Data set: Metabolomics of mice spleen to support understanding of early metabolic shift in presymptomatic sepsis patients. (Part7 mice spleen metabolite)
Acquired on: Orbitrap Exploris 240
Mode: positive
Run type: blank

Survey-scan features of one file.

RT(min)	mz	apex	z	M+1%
10.36	399.272	9.0e4	-	-
10.36	481.817	8.9e4	-	-
10.36	193.970	7.5e4	-	-
10.37	237.221	7.6e4	-	-
10.37	143.070	7.6e4	-	-
10.37	548.452	6.9e4	-	-
10.38	535.335	1.1e5	-	-
10.38	477.301	1.0e5	-	-
10.38	434.852	7.5e4	-	-
10.38	570.458	6.9e4	-	-
10.38	134.959	6.8e4	-	-
10.38	518.813	5.9e4	-	-
10.39	365.303	6.9e4	-	-
10.39	244.227	6.8e4	-	-
10.40	527.904	1.4e5	-	-
10.40	127.112	1.0e5	-	-
10.40	139.075	7.9e4	-	-
10.40	323.916	7.0e4	-	-
10.40	318.264	6.4e4	-	-
10.40	296.899	6.1e4	-	-
10.40	579.361	5.8e4	-	-
10.41	321.240	9.7e4	-	-
10.41	758.569	9.1e4	-	-
10.41	158.096	8.8e4	-	-
10.41	258.214	8.7e4	-	-
10.41	600.698	7.5e4	-	-
10.41	237.185	6.1e4	-	-
10.41	237.148	5.8e4	-	-
10.43	441.330	1.2e5	-	-
10.43	129.055	9.3e4	-	-
10.43	463.342	9.1e4	-	-
10.43	277.180	8.8e4	-	-
10.43	89.964	6.8e4	-	-
10.44	197.117	6.8e4	-	-
10.44	123.055	5.9e4	-	-
10.45	97.101	6.4e4	-	-
10.46	309.241	6.9e4	-	-
10.47	444.299	3.3e5	-	-
10.47	449.254	2.9e5	-	-
10.47	487.210	2.0e5	-	-
10.47	347.316	1.6e5	-	-
10.47	403.128	1.3e5	-	-
10.47	84.044	8.2e4	-	-
10.47	197.154	7.6e4	-	-
10.47	206.988	6.6e4	-	-
10.47	129.048	6.5e4	-	-
10.47	469.329	5.6e4	-	-
10.48	297.279	8.7e4	-	-
10.49	776.573	1.3e5	-	-
10.49	99.080	1.1e5	-	-
10.49	89.085	8.9e4	-	-
10.49	472.780	6.3e4	-	-
10.50	614.484	6.0e4	-	-
10.51	513.322	8.6e4	-	-
10.51	347.125	7.4e4	-	-
10.51	144.066	7.1e4	-	-
10.51	190.988	6.6e4	-	-
10.51	479.371	6.3e4	-	-
10.51	315.134	6.1e4	-	-
10.51	187.096	5.5e4	-	-
10.52	228.232	4.3e5	-	-
10.52	187.133	7.3e4	-	-
10.52	183.174	7.0e4	-	-
10.54	314.269	1.7e5	-	-
10.54	689.524	1.1e5	-	-
10.54	291.195	6.2e4	-	-
10.54	326.147	5.8e4	-	-
10.55	649.304	8.8e4	-	-
10.55	557.348	7.9e4	-	-
10.55	243.195	7.8e4	-	-
10.56	644.494	4.1e5	-	-
10.56	213.185	1.1e5	-	-
10.56	359.243	7.1e4	-	-
10.56	172.170	6.6e4	-	-
10.56	337.272	6.6e4	-	-
10.56	287.149	5.5e4	-	-
10.57	279.232	1.3e5	-	-
10.57	253.142	8.0e4	-	-
10.57	121.101	7.4e4	-	-
10.57	233.175	6.5e4	-	-
10.57	185.154	6.5e4	-	-
10.57	89.071	6.4e4	-	-
10.57	440.268	5.8e4	-	-
10.58	601.471	1.7e5	-	-
10.58	237.185	7.5e4	-	-
10.60	391.342	1.3e5	-	-
10.60	384.193	1.3e5	-	-
10.60	531.236	1.2e5	-	-
10.60	527.402	8.3e4	-	-
10.60	223.206	7.9e4	-	-
10.60	343.296	7.4e4	-	-
10.60	296.899	6.6e4	-	-
10.61	515.263	3.5e5	1	21
10.61	250.086	3.0e5	-	-
10.61	493.281	2.5e5	-	-
10.61	362.211	2.1e5	-	-
10.61	241.216	1.8e5	-	-
10.61	505.390	1.6e5	-	-
10.61	119.085	1.0e5	-	-
10.61	565.855	9.1e4	-	-
10.61	507.794	9.0e4	-	-
10.61	457.400	7.9e4	-	-
10.61	422.311	7.8e4	-	-
10.61	469.295	7.6e4	-	-
10.61	579.362	7.5e4	-	-
10.61	470.812	6.9e4	-	-
10.62	441.330	1.3e5	-	-
10.62	189.112	1.2e5	-	-
10.62	572.453	1.1e5	-	-
10.62	420.319	9.3e4	-	-
10.62	199.133	7.4e4	-	-
10.62	153.127	6.5e4	-	-
10.63	135.080	1.2e5	-	-
10.63	491.309	8.6e4	-	-
10.63	184.133	6.9e4	-	-
10.63	309.241	6.8e4	-	-
10.63	135.117	6.6e4	-	-
10.63	190.988	6.2e4	-	-
10.65	188.128	2.7e5	-	-
10.65	187.133	9.7e4	-	-
10.65	137.096	9.0e4	-	-
10.65	67.054	7.4e4	-	-
10.65	93.070	7.3e4	-	-
10.65	165.112	7.1e4	-	-
10.65	415.211	7.1e4	-	-
10.65	103.075	6.5e4	-	-
10.66	285.242	4.4e5	1	16
10.66	173.117	2.2e5	-	-
10.66	352.246	1.5e5	-	-
10.66	142.123	1.0e5	-	-
10.66	520.333	9.8e4	-	-
10.66	341.209	9.2e4	-	-
10.66	97.101	8.7e4	-	-
10.66	354.270	8.5e4	-	-
10.66	210.110	8.2e4	-	-
10.66	111.080	7.7e4	-	-
10.66	215.126	6.8e4	-	-
10.66	295.226	6.5e4	-	-
10.67	749.464	1.5e5	2	59
10.67	564.359	8.0e4	-	-
10.67	152.969	7.2e4	-	-
10.68	363.311	6.9e4	-	-
10.69	193.122	7.6e4	-	-
10.69	505.892	7.1e4	-	-
10.69	521.829	7.1e4	-	-
10.69	319.284	7.0e4	-	-
10.70	727.451	2.1e5	2	75
10.71	103.050	7.7e4	-	-
10.71	135.102	7.3e4	-	-
10.72	401.338	2.2e5	-	-
10.72	261.221	1.9e5	-	-
10.72	732.547	1.9e5	-	-
10.72	624.236	6.6e4	-	-
10.72	399.347	6.0e4	-	-
10.73	688.521	3.2e5	1	39
10.73	457.350	1.5e5	-	-
10.73	559.289	1.3e5	-	-
10.73	281.912	9.9e4	-	-
10.73	350.947	9.0e4	-	-
10.73	203.081	8.4e4	-	-
10.73	267.231	8.1e4	-	-
10.73	207.159	7.4e4	-	-
10.73	347.125	6.8e4	-	-
10.73	287.149	6.0e4	-	-
10.74	705.437	3.0e5	2	86
10.74	257.247	7.1e4	-	-
10.74	300.290	6.9e4	-	-
10.75	645.498	1.3e5	-	-
10.75	543.842	1.0e5	-	-
10.75	297.279	8.4e4	-	-
10.77	683.424	3.7e5	2	76
10.78	483.377	1.0e5	-	-
10.78	237.185	6.7e4	-	-
10.79	495.224	7.8e4	-	-
10.79	313.178	7.8e4	-	-
10.79	467.875	7.5e4	-	-
10.79	472.780	7.1e4	-	-
10.80	143.070	8.4e4	-	-
10.80	631.392	8.0e4	-	-
10.80	249.206	6.6e4	-	-
10.80	123.055	6.0e4	-	-
10.81	327.078	7.6e4	-	-
10.81	197.154	6.6e4	-	-
10.82	183.138	7.9e4	-	-
10.82	440.869	7.2e4	-	-
10.82	198.185	7.0e4	-	-
10.83	513.419	1.8e5	-	-
10.83	151.112	9.2e4	-	-
10.83	565.855	8.0e4	-	-
10.83	183.174	7.5e4	-	-
10.84	368.425	4.0e5	1	25
10.84	576.378	3.2e5	-	-
10.84	134.959	9.3e4	-	-
10.85	716.516	1.4e5	-	-
10.85	237.221	8.5e4	-	-
10.85	84.044	8.4e4	-	-
10.85	163.075	8.0e4	-	-
10.85	111.080	7.8e4	-	-
10.85	653.406	5.8e4	-	-
10.86	485.356	1.5e5	-	-
